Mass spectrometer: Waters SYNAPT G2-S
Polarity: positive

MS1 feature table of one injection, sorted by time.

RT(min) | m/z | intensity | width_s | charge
0.78 | 153.102 | 1.3e3 | 12 | -
0.78 | 275.127 | 1.3e3 | 6 | -
0.78 | 185.131 | 1.3e3 | 10 | -
0.78 | 289.182 | 1.3e3 | 10 | -
0.78 | 254.138 | 1.3e3 | 6 | -
0.78 | 186.058 | 1.2e3 | 12 | -
0.78 | 363.178 | 1.2e3 | 10 | -
0.78 | 217.098 | 1.2e3 | 9 | -
0.78 | 188.070 | 1.2e3 | 6 | -
0.78 | 249.124 | 1.2e3 | 7 | -
0.78 | 250.108 | 1.2e3 | 9 | -
0.78 | 244.097 | 1.1e3 | 6 | -
0.78 | 159.080 | 1.1e3 | 13 | -
0.78 | 145.065 | 1.1e3 | 4 | -
0.78 | 192.066 | 1.1e3 | 9 | -
0.78 | 212.128 | 1.0e3 | 11 | -
0.80 | 250.093 | 2.4e3 | 4 | -
0.80 | 147.117 | 2.4e3 | 6 | -
0.80 | 216.138 | 2.4e3 | 5 | -
0.80 | 135.117 | 2.3e3 | 5 | -
0.80 | 151.075 | 2.3e3 | 6 | -
0.80 | 242.174 | 2.2e3 | 6 | -
0.80 | 279.170 | 2.2e3 | 7 | -
0.80 | 240.159 | 2.2e3 | 12 | -
0.80 | 238.144 | 2.2e3 | 7 | -
0.80 | 221.153 | 2.1e3 | 6 | -
0.80 | 161.096 | 1.9e3 | 6 | -
0.80 | 175.111 | 1.8e3 | 8 | -
0.80 | 200.128 | 1.8e3 | 5 | -
0.80 | 155.070 | 1.8e3 | 4 | -
0.80 | 247.133 | 1.8e3 | 7 | -
0.80 | 281.175 | 1.8e3 | 9 | -
0.80 | 203.143 | 1.8e3 | 6 | -
0.80 | 226.180 | 1.7e3 | 4 | -
0.80 | 247.168 | 1.6e3 | 7 | -
0.80 | 245.154 | 1.6e3 | 10 | -
0.80 | 193.086 | 1.5e3 | 9 | -
0.80 | 236.128 | 1.5e3 | 8 | -
0.80 | 206.117 | 1.5e3 | 16 | -
0.80 | 233.117 | 1.5e3 | 9 | -
0.80 | 149.132 | 1.4e3 | 12 | -
0.80 | 253.158 | 1.4e3 | 9 | -
0.80 | 177.091 | 1.4e3 | 4 | -
0.80 | 253.143 | 1.4e3 | 11 | -
0.80 | 143.085 | 1.4e3 | 5 | -
0.80 | 129.069 | 1.3e3 | 10 | -
0.80 | 117.070 | 1.3e3 | 8 | -
0.80 | 221.116 | 1.3e3 | 8 | -
0.80 | 306.134 | 1.2e3 | 7 | -
0.80 | 266.175 | 1.2e3 | 10 | -
0.80 | 109.065 | 1.1e3 | 11 | -
0.80 | 275.141 | 8.3e2 | 7 | -
0.81 | 263.164 | 2.2e3 | 10 | -
0.81 | 376.220 | 2.2e3 | 4 | -
0.81 | 120.080 | 2.1e3 | 7 | -
0.81 | 425.156 | 1.9e3 | 4 | -
0.81 | 267.169 | 1.5e3 | 7 | -
0.81 | 198.112 | 1.2e3 | 8 | -
0.81 | 212.164 | 1.0e3 | 13 | -
0.81 | 210.149 | 7.3e2 | 9 | -
0.84 | 342.227 | 2.4e3 | 5 | -
0.84 | 279.158 | 1.9e3 | 5 | -
0.84 | 370.222 | 1.6e3 | 9 | -
0.84 | 114.091 | 1.4e3 | 24 | -
0.84 | 249.133 | 1.4e3 | 7 | -
0.84 | 291.121 | 1.2e3 | 15 | -
0.84 | 141.103 | 9.7e2 | 12 | -
0.84 | 254.102 | 8.9e2 | 11 | -
0.86 | 327.140 | 1.8e3 | 6 | -
0.86 | 142.069 | 1.7e3 | 5 | -
0.86 | 127.050 | 1.4e3 | 8 | -
0.86 | 251.128 | 1.4e3 | 7 | -
0.86 | 353.027 | 7.5e2 | 4 | -
0.86 | 107.049 | 6.2e2 | 19 | -
0.86 | 146.096 | 5.8e2 | 8 | -
0.88 | 462.266 | 1.9e3 | 4 | -
0.88 | 280.094 | 1.9e3 | 9 | -
0.88 | 181.108 | 1.2e3 | 8 | -
0.88 | 461.107 | 1.0e3 | 4 | -
0.88 | 231.078 | 8.1e2 | 5 | -
0.88 | 213.069 | 7.8e2 | 6 | -
0.88 | 182.118 | 7.8e2 | 10 | -
0.88 | 186.149 | 6.3e2 | 5 | -
0.89 | 167.106 | 2.2e3 | 8 | -
0.89 | 224.128 | 2.1e3 | 14 | -
0.89 | 302.196 | 1.0e3 | 5 | -
0.89 | 480.276 | 7.7e2 | 5 | -
0.89 | 274.128 | 5.5e2 | 13 | -
0.89 | 241.099 | 5.2e2 | 7 | -
0.89 | 123.092 | 4.6e2 | 6 | -
0.91 | 251.139 | 1.8e3 | 13 | -
0.91 | 186.113 | 1.3e3 | 6 | -
0.91 | 200.164 | 1.2e3 | 19 | -
0.91 | 396.237 | 1.2e3 | 14 | -
0.91 | 185.093 | 9.0e2 | 16 | -
0.91 | 263.139 | 8.3e2 | 8 | -
0.91 | 299.055 | 7.3e2 | 10 | -
0.91 | 236.136 | 5.1e2 | 7 | -
0.91 | 324.190 | 5.1e2 | 8 | -
0.93 | 142.097 | 1.1e3 | 32 | -
0.93 | 122.024 | 6.5e2 | 11 | -
0.93 | 397.241 | 5.1e2 | 4 | -
0.95 | 328.211 | 8.5e2 | 21 | -
0.95 | 246.045 | 6.8e2 | 6 | -
0.95 | 150.066 | 5.0e2 | 17 | -
0.96 | 271.096 | 1.2e3 | 14 | -
0.96 | 835.239 | 1.0e3 | 15 | -
0.96 | 261.123 | 6.4e2 | 7 | -
0.96 | 248.114 | 4.9e2 | 8 | -
0.98 | 283.049 | 7.0e2 | 6 | -
0.98 | 447.127 | 5.9e2 | 15 | -
0.98 | 178.098 | 4.6e2 | 26 | -
1.00 | 253.154 | 2.0e3 | 12 | -
1.00 | 150.091 | 1.4e3 | 13 | -
1.00 | 244.028 | 1.0e3 | 11 | -
1.00 | 612.177 | 9.4e2 | 6 | -
1.00 | 148.112 | 6.9e2 | 14 | -
1.00 | 221.091 | 5.4e2 | 10 | -
1.00 | 252.086 | 4.6e2 | 11 | -
1.01 | 181.122 | 1.9e3 | 14 | -
1.01 | 231.043 | 9.5e2 | 15 | -
1.01 | 485.084 | 8.2e2 | 13 | -
1.01 | 281.052 | 6.7e2 | 15 | -
1.01 | 401.216 | 4.6e2 | 8 | -
1.03 | 168.096 | 1.8e3 | 23 | -
1.03 | 208.170 | 8.2e2 | 16 | -
1.03 | 300.918 | 7.9e2 | 15 | -
1.03 | 282.908 | 5.5e2 | 8 | -
1.05 | 612.182 | 1.5e3 | 11 | -
1.05 | 282.119 | 1.4e3 | 19 | -
1.05 | 397.146 | 1.3e3 | 17 | -
1.05 | 182.100 | 8.3e2 | 14 | -
1.05 | 762.214 | 7.4e2 | 11 | -
1.05 | 151.086 | 6.9e2 | 44 | -
1.05 | 240.086 | 4.6e2 | 24 | -
1.07 | 611.183 | 2.2e3 | 11 | -
1.07 | 112.087 | 1.5e3 | 27 | -
1.07 | 761.219 | 1.3e3 | 15 | 1
1.07 | 536.164 | 1.0e3 | 14 | -
1.07 | 355.070 | 8.1e2 | 11 | -
1.07 | 836.237 | 6.6e2 | 11 | -
1.07 | 537.165 | 6.2e2 | 15 | -
1.07 | 155.101 | 5.9e2 | 24 | -
1.07 | 439.171 | 5.6e2 | 14 | -
1.07 | 147.092 | 5.0e2 | 13 | -
1.07 | 121.075 | 4.8e2 | 8 | -
1.08 | 209.092 | 8.0e2 | 13 | -
1.08 | 310.078 | 6.2e2 | 28 | -
1.08 | 135.092 | 5.7e2 | 20 | -
1.08 | 200.109 | 4.8e2 | 7 | -
1.08 | 325.953 | 4.5e2 | 10 | -
1.08 | 230.102 | 4.4e2 | 13 | -
1.11 | 486.502 | 2.3e3 | 17 | 1
1.11 | 136.087 | 1.6e3 | 22 | -
1.11 | 251.102 | 9.6e2 | 12 | -
1.11 | 247.137 | 7.7e2 | 25 | -
1.11 | 218.079 | 6.6e2 | 14 | -
1.11 | 266.087 | 6.5e2 | 12 | -
1.11 | 194.091 | 5.7e2 | 20 | -
1.11 | 234.123 | 5.5e2 | 18 | -
1.11 | 613.182 | 5.3e2 | 8 | -
1.11 | 388.393 | 5.3e2 | 20 | -
1.11 | 148.075 | 4.8e2 | 6 | -
1.11 | 234.113 | 4.6e2 | 17 | -
1.11 | 219.112 | 4.4e2 | 16 | -
1.13 | 303.133 | 2.1e3 | 25 | 1
1.13 | 170.081 | 1.5e3 | 15 | -
1.13 | 177.127 | 1.4e3 | 12 | -
1.13 | 319.106 | 1.1e3 | 24 | 1
1.13 | 125.047 | 1.1e3 | 14 | -
1.13 | 265.115 | 6.4e2 | 10 | -
1.13 | 156.065 | 6.1e2 | 16 | -
1.13 | 305.303 | 5.9e2 | 16 | -
1.13 | 155.118 | 5.4e2 | 17 | -
1.13 | 284.944 | 4.9e2 | 15 | -
1.13 | 455.108 | 4.7e2 | 19 | -
1.15 | 223.106 | 1.8e3 | 11 | 1
1.15 | 175.048 | 1.5e3 | 12 | -
1.15 | 179.081 | 1.5e3 | 21 | -
1.15 | 172.040 | 1.5e3 | 16 | -
1.15 | 413.120 | 1.4e3 | 18 | -
1.15 | 387.161 | 1.2e3 | 22 | -
1.15 | 295.151 | 1.2e3 | 16 | -
1.15 | 449.101 | 1.2e3 | 22 | -
1.15 | 296.126 | 9.8e2 | 19 | -
1.15 | 113.071 | 9.1e2 | 21 | -
1.15 | 267.135 | 8.4e2 | 20 | -
1.15 | 313.133 | 8.1e2 | 22 | -
1.15 | 212.092 | 7.8e2 | 23 | -
1.15 | 451.116 | 7.6e2 | 25 | -
1.15 | 397.089 | 7.2e2 | 21 | -
1.15 | 156.113 | 7.0e2 | 10 | -
1.15 | 323.109 | 6.9e2 | 32 | -
1.15 | 513.115 | 6.7e2 | 11 | -
1.15 | 383.131 | 6.5e2 | 16 | -
1.15 | 401.155 | 6.4e2 | 10 | -
1.15 | 146.071 | 6.4e2 | 21 | -
1.15 | 441.150 | 6.2e2 | 13 | -
1.15 | 137.070 | 6.0e2 | 25 | -
1.15 | 396.086 | 5.7e2 | 9 | -
1.15 | 423.195 | 5.6e2 | 27 | -
1.15 | 341.092 | 4.8e2 | 11 | -
1.15 | 380.095 | 4.8e2 | 20 | -
1.15 | 513.189 | 4.6e2 | 16 | -
1.15 | 341.927 | 4.5e2 | 14 | -
1.15 | 401.118 | 4.5e2 | 19 | -
1.15 | 165.066 | 4.4e2 | 9 | -
1.16 | 324.120 | 2.4e3 | 15 | -
1.16 | 122.071 | 2.4e3 | 25 | -
1.16 | 294.110 | 2.2e3 | 11 | 1
1.16 | 230.079 | 1.9e3 | 15 | -
1.16 | 134.060 | 1.8e3 | 17 | -
1.16 | 250.045 | 1.6e3 | 15 | -
1.16 | 349.136 | 1.6e3 | 16 | -
1.16 | 493.074 | 1.4e3 | 6 | -
1.16 | 330.107 | 1.3e3 | 15 | 1
1.16 | 197.092 | 1.2e3 | 13 | -
1.16 | 141.085 | 1.1e3 | 9 | -
1.16 | 283.051 | 1.0e3 | 25 | -
1.16 | 325.152 | 9.5e2 | 11 | -
1.16 | 411.198 | 8.2e2 | 24 | -
1.16 | 185.081 | 7.9e2 | 7 | -
1.16 | 314.135 | 7.8e2 | 13 | -
1.16 | 268.034 | 7.5e2 | 24 | -
1.16 | 399.103 | 7.3e2 | 24 | -
1.16 | 327.178 | 7.1e2 | 14 | -
1.16 | 487.057 | 6.8e2 | 22 | -
1.16 | 205.098 | 6.4e2 | 10 | -
1.16 | 286.090 | 6.4e2 | 13 | -
1.16 | 126.055 | 6.2e2 | 11 | -
1.16 | 429.150 | 5.3e2 | 15 | -
1.16 | 371.167 | 5.1e2 | 7 | -
1.16 | 459.128 | 5.1e2 | 20 | -
1.16 | 284.008 | 4.7e2 | 28 | -
1.16 | 153.127 | 4.6e2 | 15 | -
1.18 | 329.193 | 2.3e3 | 13 | 1
1.18 | 365.110 | 2.2e3 | 12 | 1
1.18 | 403.136 | 1.7e3 | 11 | -
1.18 | 346.081 | 1.5e3 | 10 | -
1.18 | 345.166 | 1.5e3 | 12 | -
1.18 | 369.115 | 1.5e3 | 7 | -
1.18 | 385.088 | 1.4e3 | 7 | -
1.18 | 226.069 | 1.2e3 | 23 | -
1.18 | 253.062 | 1.1e3 | 11 | -
1.18 | 345.131 | 1.1e3 | 16 | -
1.18 | 325.142 | 1.1e3 | 10 | -
1.18 | 471.080 | 1.1e3 | 25 | -
1.18 | 282.109 | 9.6e2 | 17 | -
1.18 | 299.160 | 8.1e2 | 28 | -
1.18 | 260.126 | 8.1e2 | 13 | -
1.18 | 525.023 | 6.9e2 | 9 | -
1.18 | 353.121 | 6.9e2 | 10 | -
1.18 | 423.141 | 6.9e2 | 21 | -
1.18 | 397.125 | 5.9e2 | 12 | -
1.18 | 321.167 | 5.7e2 | 20 | -
1.18 | 335.125 | 5.6e2 | 19 | -
1.18 | 373.183 | 5.6e2 | 39 | -
1.18 | 359.167 | 5.4e2 | 8 | -
1.18 | 497.150 | 4.9e2 | 9 | -
1.18 | 359.125 | 4.9e2 | 28 | -
1.18 | 291.098 | 4.8e2 | 4 | -
1.18 | 116.070 | 4.7e2 | 9 | -
1.20 | 309.146 | 2.1e3 | 13 | -
1.20 | 182.080 | 2.0e3 | 14 | -
1.20 | 375.257 | 1.7e3 | 26 | -
1.20 | 355.099 | 1.7e3 | 27 | -
1.20 | 196.096 | 1.6e3 | 27 | -
1.20 | 329.156 | 1.5e3 | 12 | -
1.20 | 417.132 | 1.4e3 | 14 | -
1.20 | 265.079 | 1.3e3 | 7 | -
1.20 | 309.177 | 1.3e3 | 6 | -
1.20 | 509.047 | 1.2e3 | 10 | -
1.20 | 427.172 | 1.1e3 | 19 | -
1.20 | 149.071 | 1.1e3 | 10 | -
1.20 | 429.188 | 1.0e3 | 10 | -
1.20 | 413.214 | 7.4e2 | 8 | -
1.20 | 234.085 | 7.2e2 | 12 | -
1.20 | 302.067 | 6.9e2 | 16 | -
1.20 | 366.057 | 6.7e2 | 22 | -
1.20 | 375.099 | 6.5e2 | 33 | -
1.20 | 342.077 | 6.3e2 | 16 | -
1.20 | 250.024 | 6.0e2 | 17 | -
1.20 | 193.072 | 5.6e2 | 28 | -
1.20 | 234.049 | 5.2e2 | 12 | -
1.20 | 562.260 | 5.0e2 | 21 | -
1.20 | 241.099 | 5.0e2 | 7 | -
1.20 | 350.084 | 4.9e2 | 31 | -
1.21 | 327.141 | 1.9e3 | 8 | -
1.21 | 343.115 | 1.6e3 | 8 | -
1.21 | 252.084 | 1.0e3 | 10 | -
1.21 | 256.115 | 8.3e2 | 22 | -
1.21 | 331.124 | 8.3e2 | 9 | -
1.21 | 373.125 | 8.1e2 | 18 | -
1.21 | 418.147 | 8.0e2 | 11 | -
1.21 | 289.033 | 7.1e2 | 17 | -
1.21 | 385.163 | 7.1e2 | 17 | -
1.21 | 396.069 | 6.4e2 | 22 | -
1.21 | 714.109 | 6.0e2 | 7 | -
1.21 | 244.095 | 6.0e2 | 28 | -
1.21 | 573.137 | 5.9e2 | 11 | -
1.21 | 387.091 | 5.7e2 | 10 | -
1.21 | 306.094 | 5.6e2 | 8 | -
1.21 | 299.127 | 5.2e2 | 18 | -
1.21 | 106.065 | 4.5e2 | 19 | -
1.23 | 240.121 | 1.7e3 | 21 | -
1.23 | 228.123 | 1.1e3 | 34 | -
1.23 | 341.062 | 1.0e3 | 20 | -
1.23 | 339.104 | 9.3e2 | 9 | -
1.23 | 331.128 | 9.1e2 | 17 | -
1.23 | 260.185 | 7.7e2 | 19 | -
1.23 | 311.125 | 6.7e2 | 29 | -
1.23 | 251.063 | 6.0e2 | 26 | -
1.23 | 252.107 | 5.6e2 | 16 | -
1.23 | 439.112 | 5.4e2 | 12 | -
1.23 | 698.136 | 5.2e2 | 16 | -
1.23 | 346.131 | 4.5e2 | 10 | -
1.23 | 269.036 | 4.4e2 | 7 | -
1.25 | 325.089 | 1.5e3 | 23 | -
1.25 | 288.084 | 7.5e2 | 18 | -
1.25 | 355.079 | 7.4e2 | 7 | -
1.25 | 355.172 | 7.2e2 | 12 | -
1.25 | 472.100 | 7.1e2 | 12 | -
1.25 | 134.071 | 6.9e2 | 19 | -
1.25 | 273.058 | 5.8e2 | 9 | -
1.25 | 238.127 | 5.5e2 | 8 | -
1.27 | 309.109 | 1.9e3 | 18 | -
1.27 | 275.126 | 8.3e2 | 15 | -
1.27 | 426.157 | 6.4e2 | 12 | -
1.27 | 326.121 | 5.3e2 | 11 | -
1.27 | 309.167 | 4.9e2 | 5 | -
1.27 | 298.147 | 4.5e2 | 17 | -
1.28 | 156.083 | 9.1e2 | 7 | -
1.28 | 300.084 | 8.5e2 | 29 | -
1.28 | 371.146 | 7.9e2 | 16 | -
1.28 | 246.044 | 5.0e2 | 13 | -
1.28 | 337.140 | 4.8e2 | 17 | -
1.30 | 351.105 | 1.6e3 | 6 | -
1.30 | 120.056 | 1.0e3 | 18 | -
1.30 | 284.092 | 6.0e2 | 28 | -
1.30 | 455.088 | 5.2e2 | 13 | -
1.32 | 367.079 | 1.8e3 | 9 | -
1.32 | 304.060 | 1.4e3 | 19 | 1
1.32 | 267.078 | 1.2e3 | 27 | -
1.32 | 272.092 | 9.9e2 | 28 | -
1.32 | 253.158 | 6.9e2 | 10 | -
1.32 | 249.108 | 6.9e2 | 22 | -
1.32 | 322.106 | 6.7e2 | 29 | -
1.32 | 381.130 | 5.6e2 | 14 | -
1.32 | 187.123 | 5.4e2 | 8 | -
1.32 | 200.091 | 4.8e2 | 16 | -
1.33 | 251.150 | 1.4e3 | 15 | -
1.33 | 243.065 | 9.6e2 | 6 | -
1.33 | 273.094 | 8.1e2 | 17 | -
1.33 | 310.114 | 6.8e2 | 10 | -
1.33 | 228.099 | 6.6e2 | 7 | -
1.38 | 242.102 | 1.2e3 | 21 | -
1.38 | 417.134 | 6.4e2 | 16 | -
1.38 | 515.094 | 4.5e2 | 9 | -
1.38 | 265.114 | 4.5e2 | 6 | -
1.40 | 156.065 | 5.8e2 | 22 | -
1.40 | 289.069 | 4.6e2 | 10 | -
1.41 | 299.952 | 1.9e3 | 11 | -
1.41 | 170.092 | 1.7e3 | 7 | -
1.41 | 331.079 | 8.6e2 | 9 | -
1.41 | 152.082 | 7.9e2 | 15 | -
1.41 | 489.041 | 5.1e2 | 8 | -
1.41 | 286.070 | 4.5e2 | 9 | -
1.43 | 268.095 | 1.5e3 | 8 | -
1.43 | 371.074 | 1.5e3 | 22 | -
1.43 | 374.120 | 1.4e3 | 10 | -
1.43 | 315.104 | 7.4e2 | 15 | -
1.43 | 265.064 | 6.2e2 | 33 | -
1.43 | 467.061 | 5.8e2 | 14 | -
1.43 | 325.143 | 5.7e2 | 11 | -
1.43 | 358.147 | 5.7e2 | 20 | -
1.43 | 283.123 | 5.3e2 | 9 | -
1.45 | 425.156 | 2.1e3 | 27 | 1
1.45 | 283.979 | 1.2e3 | 15 | -
1.45 | 216.063 | 1.2e3 | 8 | -
1.45 | 301.125 | 1.1e3 | 13 | -
1.45 | 227.102 | 1.1e3 | 9 | -
1.45 | 248.103 | 9.7e2 | 13 | -
1.45 | 308.086 | 9.6e2 | 12 | -
1.45 | 326.196 | 9.0e2 | 25 | -
1.45 | 270.094 | 8.5e2 | 18 | -
1.45 | 239.103 | 7.3e2 | 8 | -
1.45 | 268.005 | 6.4e2 | 19 | -
1.45 | 211.144 | 5.9e2 | 17 | -
1.45 | 205.098 | 5.5e2 | 23 | -
1.45 | 284.149 | 5.1e2 | 12 | -
1.47 | 212.165 | 2.1e3 | 6 | -
1.47 | 284.110 | 1.9e3 | 27 | -
1.47 | 455.071 | 9.0e2 | 10 | -
1.47 | 306.132 | 6.9e2 | 21 | -
1.47 | 292.060 | 6.7e2 | 6 | -
1.47 | 265.118 | 6.6e2 | 8 | -
1.47 | 234.085 | 6.6e2 | 8 | -
1.47 | 253.154 | 6.4e2 | 19 | -
1.47 | 238.107 | 6.3e2 | 16 | -
1.47 | 194.129 | 6.1e2 | 17 | -
